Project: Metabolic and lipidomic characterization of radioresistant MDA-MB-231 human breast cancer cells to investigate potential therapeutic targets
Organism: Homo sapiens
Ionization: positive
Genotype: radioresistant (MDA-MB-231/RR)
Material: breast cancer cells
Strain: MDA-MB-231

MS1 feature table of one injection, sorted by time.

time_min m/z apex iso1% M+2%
0.88 625.4 2.1e4 - -
0.88 812.0 2.0e4 - -
0.88 799.2 2.0e4 - -
0.88 595.7 2.0e4 - -
0.88 987.3 1.9e4 - -
0.88 895.7 3.3e4 - -
0.88 808.3 3.0e4 75 -
0.88 1169.5 2.6e4 - -
0.88 684.0 2.4e4 - -
0.88 823.5 1.9e4 - -
0.88 1033.0 1.9e4 - -
0.88 1156.8 3.0e4 - -
0.88 1034.9 2.2e4 - -
0.88 772.5 2.0e4 - -
0.88 783.0 2.0e4 - -
0.88 795.3 1.9e4 - -
0.88 504.5 1.9e4 - -
0.88 598.9 1.8e4 - -
0.89 578.2 3.1e4 - -
0.89 593.0 2.9e4 - -
0.89 895.0 2.8e4 - -
0.89 1054.0 2.6e4 50 -
0.89 1035.4 2.6e4 - -
0.89 612.8 2.2e4 - -
0.89 1007.5 2.0e4 - -
0.89 1042.2 1.8e4 - -
0.89 783.6 2.5e4 - -
0.89 797.3 2.4e4 - -
0.89 577.8 2.4e4 - -
0.89 796.8 2.2e4 - -
0.89 834.6 2.0e4 - -
0.89 575.8 1.8e4 - -
0.89 595.4 2.8e4 - -
0.89 703.5 2.7e4 - -
0.89 744.5 2.5e4 - -
0.89 986.6 2.3e4 - -
0.89 625.1 2.3e4 - -
0.89 533.2 2.0e4 - -
0.89 608.8 3.2e4 - -
0.89 750.3 2.2e4 - -
